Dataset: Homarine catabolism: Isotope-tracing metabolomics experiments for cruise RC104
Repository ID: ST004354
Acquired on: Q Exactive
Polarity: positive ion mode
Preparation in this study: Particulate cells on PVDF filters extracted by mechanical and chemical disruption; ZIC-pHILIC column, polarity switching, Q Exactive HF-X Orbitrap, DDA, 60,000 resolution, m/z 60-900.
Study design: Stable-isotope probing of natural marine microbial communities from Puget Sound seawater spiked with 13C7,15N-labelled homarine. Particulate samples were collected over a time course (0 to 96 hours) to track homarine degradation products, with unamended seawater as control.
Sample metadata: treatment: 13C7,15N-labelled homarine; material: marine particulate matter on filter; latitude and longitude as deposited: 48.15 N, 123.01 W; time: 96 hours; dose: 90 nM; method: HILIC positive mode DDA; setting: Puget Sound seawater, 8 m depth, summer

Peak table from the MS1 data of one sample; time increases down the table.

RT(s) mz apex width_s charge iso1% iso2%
492 146.0753 1.6e5 6 - - -
492 124.0412 1.2e5 18 - - -
493 163.1327 1.1e5 77 - - -
497 160.0967 3.3e5 19 1 8 -
501 194.0844 1.7e5 75 - - -
503 94.0655 1.9e5 32 - - -
504 138.0547 2.6e7 17 1 8 -
504 139.0518 2.2e5 17 1 12 -
507 512.2234 1.0e5 22 1 25 -
509 347.1443 4.9e5 19 1 15 -
511 190.1072 2.3e5 72 - - -
513 139.0500 4.6e5 15 1 6 -
513 175.1075 2.7e5 25 1 10 -
513 100.0760 1.1e5 155 - - -
517 178.1071 1.0e6 22 1 7 1
517 174.1123 1.2e5 28 - - -
517 338.3411 1.1e5 123 1 24 -
518 148.0966 1.1e6 31 1 7 1
518 112.0507 9.7e5 21 1 4 -
518 244.0924 5.7e5 18 1 11 -
519 143.0813 8.2e6 16 1 7 -
521 97.0764 4.3e5 16 1 5 -
521 144.0783 9.2e4 14 1 10 -
522 225.9821 1.4e5 53 1 14 -
528 104.0708 4.4e6 24 1 4 -
528 162.1122 1.5e6 17 1 11 1
528 227.9800 1.6e5 51 1 11 -
529 204.0865 8.6e4 50 - - -
530 155.0101 6.8e5 18 1 3 -
530 98.9845 2.6e5 18 - - -
530 140.0105 9.5e4 21 - - -
531 144.1017 7.0e5 16 1 8 -
533 153.0535 2.1e5 17 1 13 6
533 237.1462 1.8e5 17 1 27 9
533 172.0367 1.8e5 18 1 5 43
534 152.0564 4.5e6 17 1 6 1
534 168.0687 2.8e5 14 - - -
534 197.1143 1.4e5 16 1 8 -
535 236.1488 8.0e6 17 1 14 1
535 146.1173 2.6e5 17 1 8 -
538 121.0318 1.9e7 15 1 0 5
538 122.0351 9.3e5 15 1 8 4
538 158.1538 1.8e5 39 1 12 -
538 122.0311 1.5e5 15 - - -
538 144.9820 1.2e5 24 - - -
539 194.0844 1.3e5 72 - - -
539 163.1326 1.1e5 31 - - -
541 180.1017 2.4e5 16 1 12 -
542 189.1231 1.5e5 16 1 11 -
543 160.0966 1.6e6 17 1 7 -
545 166.0861 8.6e4 18 1 11 -
546 180.0442 9.0e4 99 - - -
550 130.0862 3.0e5 16 1 6 -
553 141.0507 3.7e5 83 1 4 -
553 124.0411 2.3e5 70 - - -
555 97.9917 1.9e5 97 - - -
555 198.1236 1.3e5 20 1 15 -
555 158.1174 1.3e5 29 1 10 -
555 161.0919 8.7e4 45 - - -
556 139.0177 5.8e5 78 - - -
556 165.0700 9.3e4 90 - - -
558 146.0810 2.9e5 18 1 8 -
560 123.0403 1.9e6 102 1 12 14
560 139.0501 6.2e5 29 1 6 -
561 155.0813 4.0e6 17 1 8 -
563 117.0677 1.1e5 6 - - -
568 106.0865 4.6e5 22 1 5 -
568 146.1174 1.2e5 17 1 9 -
573 116.0707 2.3e7 18 1 0 -
573 70.0658 1.5e6 18 1 4 -
573 117.0740 1.3e6 18 1 3 1
573 117.0677 2.6e5 15 1 7 -
573 88.0761 9.9e4 123 - - -
575 284.0986 1.4e5 16 1 13 -
580 198.0888 8.9e4 16 1 7 -
582 213.0982 1.6e5 92 - - -
583 155.0102 1.6e6 35 1 3 1
583 98.9845 6.7e5 34 - - -
583 152.0704 9.7e4 16 1 10 -
585 144.1017 9.5e5 17 1 7 -
585 172.0367 4.4e5 36 - - -
586 140.0105 2.2e5 32 - - -
587 134.0811 2.3e5 68 - - -
592 174.1487 1.9e5 15 1 8 -
592 142.0861 1.5e5 16 1 8 -
596 143.0813 1.5e6 17 1 6 -
596 133.0989 2.0e5 16 1 15 -
597 132.1018 2.1e7 17 1 8 1
597 166.0861 2.8e5 17 1 10 -
597 246.0969 1.4e5 23 1 12 -
599 759.0131 1.1e5 44 - - -
600 757.0160 1.3e5 47 - - -
600 170.0480 1.3e5 26 - - -
601 160.0966 3.3e5 20 - - -
602 137.0513 1.1e5 4 - - -
605 148.0424 3.2e5 15 1 5 5
605 145.0606 1.4e5 16 - - -
605 124.0412 1.2e5 27 - - -
605 755.0187 9.5e4 44 - - -
608 182.0810 2.7e5 34 - - -
611 135.0760 1.3e5 7 - - -
612 94.5458 1.3e5 56 - - -
612 120.0240 8.3e4 7 - - -
613 135.0472 1.3e8 20 1 6 5
613 162.1123 4.7e6 26 1 7 -
613 136.0467 1.0e6 20 - - -
613 134.6422 2.1e5 5 - - -
613 135.4540 2.0e5 5 - - -
615 63.0270 3.2e5 17 - - -
616 135.0371 3.6e5 17 - - -
616 160.1330 1.3e5 17 - - -
617 135.1299 1.2e5 8 - - -
617 134.9652 8.4e4 9 - - -
618 141.0062 1.1e5 55 - - -
619 146.1173 3.3e6 19 1 7 -
619 137.0516 5.2e5 13 - - -
621 130.0629 5.9e5 8 1 11 -
621 100.0396 1.8e5 17 - - -
622 84.0642 2.1e5 169 - - -
623 129.0658 1.9e7 16 1 6 1
624 236.1488 2.8e7 20 1 11 1
624 237.1462 3.4e5 21 1 18 -
624 262.1452 8.8e4 18 - - -
630 161.0919 1.9e5 24 - - -
631 156.0323 9.7e5 60 - - -
631 187.1075 4.7e5 19 1 8 -
631 138.0218 1.4e5 58 - - -
636 93.0550 1.8e5 19 - - -
637 203.0967 1.8e5 18 - - -
637 163.1327 1.4e5 92 1 10 -
638 272.1335 3.0e6 18 1 10 -
638 97.0287 2.3e5 17 1 7 -
638 195.0762 1.7e5 17 1 12 -
638 163.0599 1.7e5 15 - - -
638 300.1647 1.6e5 16 1 12 -
638 604.0640 8.7e4 31 - - -
640 255.1070 7.9e5 18 1 10 2
640 85.0289 1.8e5 18 - - -
640 145.0494 8.5e4 17 - - -
641 709.0718 2.1e6 87 - - -
641 140.0106 1.2e5 43 - - -
643 311.5480 1.0e5 55 - - -
645 285.0465 2.1e5 64 - - -
645 393.0498 1.7e5 63 - - -
645 419.5513 1.3e5 35 - - -
645 124.0063 1.1e5 56 - - -
646 711.0688 4.2e6 87 1 14 -
646 715.0628 4.0e6 85 - - -
646 717.0599 2.2e6 84 1 7 -
646 555.0551 3.1e5 58 1 57 -
646 181.0374 2.3e5 63 - - -
646 609.0562 9.3e4 30 - - -
646 420.5499 8.6e4 31 - - -
647 552.0595 5.9e5 63 - - -
647 554.0565 5.2e5 61 - - -
647 874.0725 2.7e5 54 1 79 54
647 872.0754 2.0e5 49 - - -
647 606.0611 1.4e5 46 - - -
647 608.0581 1.0e5 43 - - -
647 90.0554 1.0e5 25 - - -
647 312.5466 9.7e4 38 - - -
649 338.0496 9.3e5 61 - - -
649 340.0468 7.3e5 61 - - -
649 336.0526 4.0e5 72 - - -
649 873.0740 2.4e5 55 - - -
649 287.0435 1.4e5 67 - - -
649 337.0509 9.1e4 27 - - -
650 713.0658 5.1e6 87 1 12 -
650 719.0570 9.0e5 87 - - -
650 553.0580 6.4e5 56 - - -
650 707.0749 4.8e5 87 - - -
650 551.0610 4.4e5 62 - - -
650 716.0602 3.8e5 81 - - -
650 446.0531 3.4e5 56 1 34 65
650 342.0438 2.7e5 62 - - -
650 444.0561 2.7e5 62 1 46 -
650 550.0624 2.6e5 64 - - -
650 710.0694 2.4e5 75 - - -
650 871.0769 1.7e5 45 - - -
650 499.0561 1.3e5 71 - - -
650 418.5528 1.2e5 31 - - -
650 497.0590 1.0e5 73 1 17 -
650 501.0531 9.8e4 69 - - -
652 339.0481 1.7e5 43 - - -
652 391.0528 1.6e5 62 - - -
652 607.0593 1.4e5 49 - - -
652 605.0622 1.4e5 70 - - -
652 283.0495 1.3e5 62 - - -
652 417.5543 8.8e4 40 - - -
653 177.0433 7.1e5 72 - - -
653 179.0403 7.0e5 66 - - -
653 870.0786 8.5e4 45 - - -
654 176.1279 1.0e6 19 1 10 -
658 721.0541 2.9e5 88 - - -
658 85.0765 2.2e5 161 - - -
659 169.0276 2.7e5 56 - - -
659 192.1228 8.3e4 20 - - -
661 159.0763 5.4e5 17 1 7 -
661 95.0442 1.7e5 80 - - -
662 174.0872 1.2e5 16 - - -
664 122.0965 6.1e5 11 - - -
664 175.1076 9.5e4 18 - - -
667 252.1437 1.7e7 17 1 11 1
667 300.1311 3.6e5 18 2 34 -
667 253.1410 1.7e5 17 1 12 -
669 247.0574 2.1e6 43 1 7 2
669 98.9845 2.7e5 44 - - -
669 162.0759 9.7e4 29 - - -
669 190.1072 9.4e4 48 - - -
670 111.0919 2.7e5 120 - - -
673 347.1443 1.3e5 36 1 17 -
674 176.0916 1.7e5 47 - - -
675 122.0965 6.2e5 10 - - -
676 117.0547 3.6e5 18 1 5 -
678 179.0734 5.9e6 17 1 8 4
680 245.1129 2.4e6 18 1 10 1
680 269.1049 1.5e5 16 1 12 -
682 74.0970 2.0e6 91 1 4 -
683 90.0918 2.7e5 15 1 6 -
683 116.1071 1.1e5 8 - - -
684 115.1231 9.5e4 40 - - -
686 104.1072 2.9e7 6 1 0 -
686 258.1097 6.6e6 16 1 8 1
686 105.1105 1.8e6 6 1 3 -
686 105.1043 2.4e5 7 - - -
686 181.9861 1.3e5 67 - - -
686 88.0641 8.2e4 98 - - -
687 132.0767 1.1e6 22 1 5 -
687 152.9830 3.0e5 61 1 14 74
687 193.0528 2.3e5 36 1 8 -
687 164.9596 1.3e5 53 1 13 105
688 121.0682 1.4e5 5 - - -
689 122.0965 6.0e5 257 - - -
689 134.1175 2.8e5 6 - - -
689 207.9832 1.5e5 63 - - -
689 101.1076 1.3e5 8 - - -
690 194.0095 9.7e5 61 1 4 79
690 205.9862 1.4e5 58 - - -
690 219.9598 1.2e5 63 - - -
690 164.1280 1.0e5 6 - - -
691 198.0104 1.0e6 42 1 7 31
691 114.5585 1.7e5 139 - - -
691 198.0038 1.6e5 53 - - -
691 211.9840 1.6e5 41 - - -
691 183.9833 1.3e5 60 - - -
691 195.0103 1.2e5 55 - - -
691 168.9605 1.2e5 40 - - -
691 217.9628 9.3e4 61 1 17 -
693 156.9839 5.7e5 40 - - -
693 209.9870 2.4e5 47 - - -
693 120.0656 2.1e5 36 - - -
693 158.9809 1.8e5 40 - - -
693 170.9935 1.2e5 58 - - -
693 172.9906 9.3e4 58 - - -
694 289.9290 1.0e5 16 1 21 60
695 182.0327 1.7e6 27 1 6 49
695 141.0063 4.2e5 20 1 4 35
695 183.0337 1.9e5 32 1 12 32
695 159.0169 1.3e5 22 1 15 41
697 90.0554 1.3e6 12 1 4 -
697 159.0763 9.6e5 19 1 6 -
697 148.0425 2.1e5 19 1 8 6
697 198.9968 8.5e4 7 1 24 59
698 126.0219 1.9e6 11 1 2 4
698 209.0476 1.2e6 11 1 7 4
698 230.0442 1.9e5 9 1 9 -
698 194.0773 9.8e4 11 1 11 -
699 143.0483 3.3e5 34 - - -
699 64.0164 9.9e4 64 - - -
699 130.0471 9.0e4 11 - - -
701 164.0666 8.0e6 111 1 6 15
701 139.0177 3.2e6 163 - - -
701 165.0675 1.1e6 77 1 8 -
701 282.1179 3.2e5 15 1 14 -
701 82.0142 2.4e5 24 - - -
701 183.0283 1.8e5 29 - - -
701 275.0708 1.4e5 16 1 13 -
702 123.0403 9.7e6 163 1 4 14
702 124.0411 1.3e6 161 1 6 5
702 181.0306 6.8e5 29 - - -
702 197.0082 4.1e5 34 - - -
702 312.9998 2.1e5 30 - - -
702 199.0412 1.1e5 29 - - -
703 333.1287 8.2e5 13 1 13 2
703 166.0459 5.0e5 11 - - -
703 225.0204 1.1e5 29 1 24 30
705 141.0507 1.7e6 165 1 12 1
705 84.0449 3.1e5 16 - - -
705 140.0210 1.4e5 164 - - -
706 147.0762 2.7e6 16 1 5 1
706 130.0498 1.7e6 16 1 5 1
707 180.0442 5.3e5 163 1 7 -
709 166.0459 5.5e5 5 - - -
710 146.0922 1.6e5 16 - - -
714 166.0459 6.1e5 7 - - -
714 133.0607 2.0e5 25 1 6 -
718 360.1494 2.8e5 32 1 13 -
720 88.0398 8.8e4 25 - - -
721 90.0554 4.7e5 17 1 6 -
723 82.0143 1.7e5 7 - - -
727 274.0682 1.5e5 25 - - -
727 168.0435 1.2e5 80 1 12 -
728 104.0709 3.4e6 18 1 5 -
728 216.0630 8.0e5 18 1 7 -
728 87.0445 4.7e5 15 1 5 -
729 86.0605 4.9e5 18 1 6 -
729 365.1050 2.7e5 14 1 17 -
731 148.0602 1.2e7 26 1 6 1
731 84.0449 1.4e6 26 1 6 -
731 102.0553 5.2e5 26 - - -
731 106.0501 3.0e5 22 - - -
731 211.0561 2.2e5 25 1 7 15
731 118.0864 1.7e5 23 1 6 -
731 82.0143 1.7e5 15 - - -
731 149.0573 1.6e5 26 - - -
731 317.0825 9.9e4 20 - - -
732 130.0498 2.5e6 26 1 5 1
732 227.0336 1.4e5 26 - - -
732 171.0762 1.1e5 25 1 10 -
733 252.0826 2.7e5 27 1 10 15
735 175.0712 9.0e4 21 - - -
736 76.0399 1.4e5 20 - - -
736 136.0617 8.2e4 65 - - -
738 336.0953 5.5e5 23 - - -
739 538.1972 9.0e4 23 - - -
740 62.0607 2.1e5 163 - - -
742 162.0759 1.1e5 23 1 8 -
744 346.0088 1.1e5 29 1 12 -
746 382.0647 1.2e5 23 - - -
747 184.0731 3.1e6 30 1 6 -
747 176.1027 1.9e5 15 1 7 -
747 82.0142 1.5e5 8 - - -
747 246.1557 1.4e5 22 1 12 16
747 159.0762 9.4e4 18 - - -
751 522.2024 1.3e5 37 - - -
759 82.0142 1.6e5 14 - - -
762 98.9845 3.3e5 36 - - -
762 140.0105 9.6e4 34 - - -
764 173.0208 3.1e5 33 - - -
764 182.0328 1.2e5 13 - - -
768 134.0447 9.0e5 32 - - -
768 82.0143 1.8e5 19 - - -
775 434.1862 2.9e5 17 1 17 4
775 439.1416 9.2e4 16 1 21 -
777 170.0115 9.4e4 30 - - -
784 182.0330 1.0e5 39 1 9 57
800 335.0731 1.6e5 19 1 12 -
802 142.0262 8.4e4 50 - - -
808 166.0459 5.7e5 57 - - -
821 82.0142 1.8e5 77 - - -
822 280.1155 1.9e5 20 2 26 -
822 259.1471 1.3e5 160 - - -
826 104.0709 2.0e5 40 - - -
832 183.0283 9.5e4 47 - - -
834 122.0064 1.3e5 156 - - -
845 155.9816 1.4e5 105 - - -
848 166.0459 5.8e5 50 - - -
848 116.0020 8.8e4 131 - - -
852 100.0246 1.5e5 114 - - -
862 204.9946 1.3e5 12 - - -
867 135.0472 2.6e5 5 - - -
868 60.0644 1.8e5 38 - - -
868 111.0393 1.6e5 42 - - -
868 144.9819 1.2e5 185 - - -
869 593.0024 1.9e6 21 1 6 20
869 366.9087 4.4e5 30 - - -
869 365.0107 3.4e5 21 - - -
869 249.0207 1.1e5 19 - - -
870 102.0341 2.4e5 387 - - -
870 232.9905 1.5e5 22 - - -
870 252.9766 1.4e5 36 - - -
870 575.9760 1.3e5 18 1 8 26
870 368.9418 1.2e5 27 1 15 24
870 765.4930 1.0e5 17 1 78 24
870 134.0246 9.2e4 25 - - -
870 82.0142 8.5e4 17 - - -
871 133.0276 1.3e7 25 - - -
871 248.0212 8.1e6 23 - - -
871 363.0148 2.4e6 21 - - -
871 230.9947 1.6e6 22 - - -
871 478.0087 1.6e6 21 1 4 17
871 707.9962 1.3e6 18 1 10 25
871 250.0170 7.0e5 23 - - -
871 580.9189 6.0e5 22 1 17 31
871 695.9126 4.9e5 22 1 18 36
871 822.9900 4.6e5 17 1 24 30
871 350.9312 3.9e5 30 1 15 23
871 95.0442 2.5e5 47 - - -
871 810.9063 2.2e5 22 - - -
871 94.5458 2.0e5 71 - - -
871 711.8901 1.7e5 23 - - -
871 137.9829 1.5e5 38 - - -
871 250.0252 1.4e5 23 - - -
871 82.5376 9.5e4 54 - - -
871 134.0269 9.5e4 26 - - -
871 650.4995 8.2e4 14 1 31 15
872 465.9251 1.3e6 26 1 15 28
872 391.9576 1.1e6 28 1 14 23
872 135.0234 6.1e5 25 - - -
872 292.9414 5.3e5 37 1 3 12
